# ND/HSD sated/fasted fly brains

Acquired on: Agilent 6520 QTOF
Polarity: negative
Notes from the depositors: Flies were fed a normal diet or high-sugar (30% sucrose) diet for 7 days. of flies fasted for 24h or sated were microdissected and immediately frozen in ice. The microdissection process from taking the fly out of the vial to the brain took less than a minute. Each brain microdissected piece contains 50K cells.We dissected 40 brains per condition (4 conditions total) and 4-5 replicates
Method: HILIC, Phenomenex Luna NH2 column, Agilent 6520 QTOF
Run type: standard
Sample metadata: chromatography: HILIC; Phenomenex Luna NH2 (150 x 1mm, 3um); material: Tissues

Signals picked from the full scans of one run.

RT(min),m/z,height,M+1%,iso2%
28.45,247.041,1.2e3,-,-
28.45,365.892,7.7e2,-,-
28.45,235.923,5.6e2,-,-
28.48,212.916,9.9e2,-,-
28.48,325.019,6.9e2,-,-
28.50,192.068,5.2e2,-,-
28.51,233.060,8.0e2,-,-
28.51,585.328,5.7e2,-,-
28.51,612.787,5.6e2,-,-
28.51,351.092,5.3e2,-,-
28.53,290.906,6.8e2,-,-
28.55,211.923,5.3e2,-,-
28.55,280.984,5.1e2,-,-
28.56,177.040,1.0e3,-,-
28.56,1031.977,6.8e2,-,-
28.56,706.993,6.8e2,-,-
28.58,227.203,5.9e2,-,-
28.58,551.770,5.8e2,-,-
28.58,346.877,5.6e2,-,-
28.60,209.935,1.0e3,-,-
28.60,275.107,6.4e2,-,-
28.60,334.149,5.3e2,-,-
28.61,533.812,5.8e2,-,-
28.63,212.920,8.7e2,-,-
28.63,417.072,6.4e2,-,-
28.63,268.158,5.9e2,-,-
28.65,413.830,8.8e2,-,-
28.66,983.997,1.3e3,-,-
28.66,536.808,8.6e2,-,-
28.68,354.852,8.9e2,-,-
28.68,275.877,5.6e2,-,-
28.70,257.924,8.3e2,-,-
28.70,318.891,5.5e2,-,-
28.71,166.021,8.0e2,-,-
28.71,211.923,5.8e2,-,-
28.71,112.985,5.3e2,-,-
28.73,552.816,8.1e2,-,-
28.75,398.863,1.2e3,-,-
28.75,330.991,9.5e2,-,-
28.76,193.055,1.1e3,-,-
28.76,194.936,7.7e2,-,-
28.76,275.881,5.2e2,-,-
28.80,281.248,5.9e2,-,-
28.81,270.934,7.2e2,-,-
28.81,325.021,6.7e2,-,-
28.83,141.017,6.6e2,-,-
28.86,196.903,1.4e3,-,-
28.86,247.043,1.3e3,-,-
28.86,612.784,5.7e2,-,-
28.86,260.919,5.4e2,-,-
28.88,272.881,8.0e2,-,-
28.88,318.151,5.2e2,-,-
28.90,77.039,5.8e2,-,-
28.90,263.040,5.2e2,-,-
28.91,353.856,1.1e3,-,-
28.93,365.891,8.4e2,-,-
28.93,275.878,6.0e2,-,-
28.93,166.024,6.0e2,-,-
28.95,311.902,1.4e3,-,-
28.95,253.019,1.2e3,-,-
28.95,458.828,5.7e2,-,-
28.96,476.840,1.2e3,-,-
28.96,272.877,7.4e2,-,-
28.96,276.878,6.6e2,-,-
28.96,271.085,5.4e2,-,-
28.98,132.996,5.8e2,-,-
28.98,969.001,5.1e2,-,-
29.00,212.915,8.3e2,-,-
29.00,881.024,5.7e2,-,-
29.00,345.010,5.5e2,-,-
29.03,398.862,1.2e3,-,-
29.03,268.157,6.2e2,-,-
29.03,117.000,5.2e2,-,-
29.05,365.888,7.2e2,-,-
29.05,196.998,5.3e2,-,-
29.06,138.935,8.0e2,-,-
29.08,268.154,5.8e2,-,-
29.10,1042.038,7.7e2,-,-
29.10,492.800,5.8e2,-,-
29.10,390.962,5.4e2,-,-
29.10,261.056,5.2e2,-,-
29.11,414.871,1.3e3,-,-
29.11,174.059,9.1e2,-,-
29.11,192.069,6.6e2,-,-
29.13,473.845,1.4e3,-,-
29.13,195.035,7.1e2,-,-
29.13,152.036,5.1e2,-,-
29.15,117.001,7.4e2,-,-
29.15,444.860,6.7e2,-,-
29.15,807.996,6.2e2,-,-
29.16,199.173,5.4e2,-,-
29.16,605.993,5.0e2,-,-
29.18,1034.993,1.0e3,-,-
29.18,257.924,6.5e2,-,-
29.20,372.862,1.2e3,-,-
29.20,1031.974,5.4e2,-,-
29.21,353.860,1.2e3,-,-
29.21,1031.988,5.9e2,-,-
29.23,173.077,8.6e2,-,-
29.25,550.772,9.5e2,-,-
29.26,417.071,8.1e2,-,-
29.26,196.992,6.4e2,-,-
29.28,199.170,7.6e2,-,-
29.28,271.084,5.2e2,-,-
29.30,115.077,8.6e2,-,-
29.30,272.884,7.1e2,-,-
29.30,318.889,5.5e2,-,-
29.31,395.868,1.4e3,-,-
29.31,138.935,9.2e2,-,-
29.31,209.069,8.9e2,-,-
29.33,380.974,5.3e2,-,-
29.35,171.138,1.4e3,-,-
29.35,195.036,7.7e2,-,-
29.36,194.911,1.3e3,-,-
29.36,606.000,5.8e2,-,-
29.38,212.917,7.8e2,-,-
29.38,356.993,5.7e2,-,-
29.40,227.200,8.1e2,-,-
29.40,432.831,6.9e2,-,-
29.40,628.747,5.9e2,-,-
29.41,211.927,5.9e2,-,-
29.41,585.328,5.4e2,-,-
29.43,120.038,1.1e3,-,-
29.43,330.984,7.1e2,-,-
29.43,477.840,5.3e2,-,-
29.45,253.022,1.2e3,-,-
29.45,152.931,9.1e2,-,-
29.46,293.178,9.8e2,-,-
29.46,533.810,5.9e2,-,-
29.48,143.107,1.3e3,-,-
29.48,272.881,8.0e2,-,-
29.48,413.822,7.0e2,-,-
29.48,706.995,5.9e2,-,-
29.48,578.818,5.1e2,-,-
29.51,550.767,9.2e2,-,-
29.51,330.991,8.2e2,-,-
29.51,958.972,7.5e2,-,-
29.51,807.988,5.9e2,-,-
29.51,235.926,5.4e2,-,-
29.53,212.914,9.9e2,-,-
29.55,194.906,1.3e3,-,-
29.55,594.774,9.3e2,-,-
29.55,129.091,6.5e2,-,-
29.55,205.159,6.3e2,-,-
29.55,518.846,5.3e2,-,-
29.58,196.904,1.2e3,-,-
29.58,536.813,5.6e2,-,-
29.58,256.238,5.3e2,-,-
29.60,353.855,1.0e3,-,-
29.60,605.996,6.9e2,-,-
29.60,727.991,5.6e2,-,-
29.60,192.069,5.3e2,-,-
29.61,253.019,1.2e3,-,-
29.61,137.936,9.4e2,-,-
29.61,268.901,5.6e2,-,-
29.63,249.026,1.4e3,-,-
29.63,177.041,1.1e3,-,-
29.63,112.985,7.0e2,-,-
29.63,330.847,6.7e2,-,-
29.63,431.830,5.7e2,-,-
29.65,350.110,5.6e2,-,-
29.66,413.828,9.1e2,-,-
29.66,293.174,8.2e2,-,-
29.66,116.961,7.8e2,-,-
29.66,212.917,6.7e2,-,-
29.66,271.878,5.1e2,-,-
29.68,194.911,1.1e3,-,-
29.68,209.066,9.7e2,-,-
29.68,173.077,8.6e2,-,-
29.68,199.170,8.0e2,-,-
29.68,330.984,7.6e2,-,-
29.68,281.249,5.3e2,-,-
29.70,150.936,1.3e3,-,-
29.70,268.153,7.0e2,-,-
29.70,280.981,5.1e2,-,-
29.71,59.015,9.9e2,-,-
29.71,271.085,5.2e2,-,-
29.71,295.889,5.1e2,-,-
29.73,312.899,1.1e3,-,-
29.73,535.808,1.0e3,-,-
29.73,212.073,5.3e2,-,-
29.73,339.032,5.2e2,-,-
29.73,827.980,5.1e2,-,-
29.75,325.019,7.6e2,-,-
29.75,969.002,5.6e2,-,-
29.76,435.083,1.4e3,-,-
29.76,168.963,8.6e2,-,-
29.78,983.997,1.4e3,-,-
29.78,247.040,1.3e3,-,-
29.78,536.807,9.1e2,-,-
29.78,312.983,8.7e2,-,-
29.78,194.935,8.3e2,-,-
29.80,398.863,1.2e3,-,-
29.80,174.060,6.4e2,-,-
29.80,196.996,6.1e2,-,-
29.80,271.155,5.4e2,-,-
29.81,612.789,5.2e2,-,-
29.83,431.836,7.3e2,-,-
29.83,518.846,6.1e2,-,-
29.83,415.871,5.7e2,-,-
29.83,318.891,5.0e2,-,-
29.85,473.844,1.1e3,-,-
29.85,345.011,5.6e2,-,-
29.85,291.099,5.3e2,-,-
29.85,432.835,5.3e2,-,-
29.86,195.032,5.5e2,-,-
29.88,257.924,5.9e2,-,-
29.90,908.052,5.3e2,-,-
29.91,261.059,7.7e2,-,-
29.91,807.996,5.7e2,-,-
29.95,807.989,7.1e2,-,-
29.95,727.997,5.8e2,-,-
29.96,330.990,6.2e2,-,-
29.98,366.886,1.2e3,-,-
29.98,417.077,5.6e2,-,-
29.98,241.216,5.1e2,-,-
30.01,963.002,5.3e2,-,-
30.01,290.906,5.1e2,-,-
30.03,115.076,8.6e2,-,-
30.03,356.994,5.3e2,-,-
30.05,311.900,1.0e3,-,-
30.05,263.041,6.6e2,-,-
30.05,289.907,6.0e2,-,-
30.06,293.175,9.9e2,-,-
30.06,141.015,6.0e2,-,-
30.06,257.927,5.8e2,-,-
30.06,268.155,5.2e2,-,-
30.10,268.903,5.6e2,-,-
30.11,271.085,5.5e2,-,-
30.11,1016.988,5.3e2,-,-
30.15,235.182,1.1e3,-,-
30.15,311.904,1.0e3,-,-
30.16,281.248,5.3e2,-,-
30.16,908.054,5.1e2,-,-
30.18,194.910,1.2e3,-,-
30.18,535.812,6.1e2,-,-
30.20,432.831,6.1e2,-,-
30.20,275.111,6.0e2,-,-
30.21,253.021,1.1e3,-,-
30.23,287.911,1.4e3,-,-
30.23,338.896,1.2e3,-,-
30.25,366.886,1.0e3,-,-
30.25,371.868,1.0e3,-,-
30.25,492.799,6.2e2,-,-
30.26,272.886,5.5e2,-,-
30.28,1031.980,8.5e2,-,-
30.28,413.825,6.8e2,-,-
30.28,330.993,6.1e2,-,-
30.30,535.807,7.2e2,-,-
30.30,257.924,6.9e2,-,-
30.31,194.906,1.0e3,-,-
30.31,120.039,7.6e2,-,-
30.31,174.057,6.1e2,-,-
30.33,1042.047,7.5e2,-,-
30.35,395.866,9.3e2,-,-
30.35,272.881,6.5e2,-,-
30.36,212.920,8.7e2,-,-
30.36,536.802,5.9e2,-,-
30.36,195.037,5.6e2,-,-
30.38,337.899,1.4e3,-,-
30.38,150.934,8.5e2,-,-
30.38,1042.037,6.1e2,-,-
30.38,281.251,5.5e2,-,-
30.40,312.902,1.3e3,-,-
30.40,256.236,6.7e2,-,-
30.45,112.985,6.8e2,-,-
30.45,881.026,6.4e2,-,-
30.45,417.074,5.3e2,-,-
30.46,196.903,8.9e2,-,-
30.48,311.899,8.8e2,-,-
30.50,253.018,9.5e2,-,-
30.50,268.900,5.7e2,-,-
30.51,395.870,6.9e2,-,-
30.51,431.832,5.3e2,-,-
30.55,132.936,1.3e3,-,-
30.55,152.930,5.7e2,-,-
30.56,177.042,1.0e3,-,-
30.56,533.810,5.5e2,-,-
30.58,550.766,5.5e2,-,-
30.60,115.075,7.1e2,-,-
30.61,227.202,8.0e2,-,-
30.61,372.863,6.7e2,-,-
30.63,312.989,6.4e2,-,-
30.65,414.873,9.1e2,-,-
30.65,194.909,8.9e2,-,-
30.66,706.995,6.9e2,-,-
30.66,807.999,5.8e2,-,-
30.68,372.869,7.5e2,-,-
30.68,855.977,5.2e2,-,-
30.70,353.855,7.6e2,-,-
30.71,338.898,9.3e2,-,-
30.71,115.078,5.6e2,-,-
30.73,552.812,6.5e2,-,-
30.75,1016.986,6.2e2,-,-
30.75,968.999,5.4e2,-,-
30.76,196.905,8.9e2,-,-
30.76,212.915,6.2e2,-,-
30.76,195.032,6.1e2,-,-
30.76,550.774,6.1e2,-,-
30.78,143.108,1.2e3,-,-
30.78,235.181,9.6e2,-,-
30.78,114.926,8.6e2,-,-
30.78,212.919,5.4e2,-,-
30.80,253.020,1.0e3,-,-
30.80,311.903,7.8e2,-,-
30.81,397.860,1.1e3,-,-
30.81,414.866,9.0e2,-,-
30.81,312.985,7.3e2,-,-
30.81,345.011,5.3e2,-,-
30.81,442.867,5.3e2,-,-
30.83,214.913,1.2e3,-,-
30.83,209.932,6.5e2,-,-
30.85,417.072,6.8e2,-,-
30.88,194.935,6.2e2,-,-
30.88,281.248,5.0e2,-,-
30.90,261.058,6.5e2,-,-
30.90,318.885,6.3e2,-,-
30.90,139.007,5.8e2,-,-
30.91,194.906,9.1e2,-,-
30.93,257.926,5.1e2,-,-
30.95,212.072,7.5e2,-,-
30.96,1042.041,7.3e2,-,-
31.00,199.172,8.3e2,-,-
31.01,414.875,8.1e2,-,-
31.03,413.820,5.6e2,-,-
31.08,168.962,5.1e2,-,-
31.10,605.998,5.5e2,-,-
31.13,338.898,8.2e2,-,-
31.13,209.934,7.5e2,-,-
31.13,152.929,5.9e2,-,-
31.13,290.903,5.4e2,-,-
31.13,325.015,5.2e2,-,-
31.16,969.015,5.3e2,-,-
31.18,335.902,9.9e2,-,-
31.18,212.913,5.5e2,-,-
31.20,177.043,1.1e3,-,-
31.20,120.037,8.9e2,-,-
31.21,285.048,1.4e3,-,-
31.21,969.002,5.4e2,-,-
31.23,263.042,6.7e2,-,-
31.23,442.866,5.6e2,-,-
31.23,289.910,5.1e2,-,-
31.25,366.887,8.5e2,-,-
31.26,398.863,8.1e2,-,-
31.26,272.878,5.7e2,-,-
31.28,807.990,7.1e2,-,-
31.28,351.098,5.6e2,-,-
31.30,475.842,8.7e2,-,-
31.30,794.011,5.1e2,-,-
31.33,283.262,1.3e3,-,-
31.33,456.832,9.1e2,-,-
31.33,199.168,6.1e2,-,-
31.35,337.895,9.7e2,-,-
31.36,325.019,7.0e2,-,-
31.36,174.060,5.6e2,-,-
31.36,212.918,5.5e2,-,-
31.40,535.805,6.2e2,-,-
31.40,152.929,5.0e2,-,-
31.41,121.030,1.2e3,-,-
31.41,256.235,6.9e2,-,-
31.41,339.035,6.6e2,-,-
31.41,115.077,6.4e2,-,-
31.41,552.816,5.6e2,-,-
31.43,249.021,1.0e3,-,-
31.45,372.868,5.2e2,-,-
31.46,353.859,6.2e2,-,-
31.46,827.985,6.1e2,-,-
31.46,356.994,6.1e2,-,-
31.48,205.159,5.4e2,-,-
31.48,209.936,5.3e2,-,-
31.50,116.963,5.9e2,-,-
31.51,196.906,5.9e2,-,-
31.56,417.071,7.5e2,-,-
31.56,456.827,7.1e2,-,-
31.58,177.041,9.1e2,-,-
31.58,275.105,6.3e2,-,-
31.60,1031.979,7.1e2,-,-
31.61,174.057,7.4e2,-,-
31.63,456.834,7.7e2,-,-
31.65,249.025,1.3e3,-,-
31.68,258.922,1.1e3,-,-
31.68,366.884,8.2e2,-,-
31.68,281.247,5.7e2,-,-
31.68,275.107,5.3e2,-,-
31.70,388.813,6.0e2,-,-
31.70,345.012,5.0e2,-,-
31.71,253.020,1.1e3,-,-
31.71,338.896,8.1e2,-,-
31.71,284.267,5.3e2,-,-
31.73,235.182,1.2e3,-,-
31.73,143.107,1.1e3,-,-
31.73,414.870,9.1e2,-,-
31.73,371.867,7.1e2,-,-
31.73,194.936,5.4e2,-,-
31.75,293.893,1.2e3,-,-
31.75,312.902,9.5e2,-,-
31.75,398.865,6.9e2,-,-
31.75,536.805,5.2e2,-,-
31.76,691.975,1.4e3,-,-
31.76,283.263,1.3e3,-,-
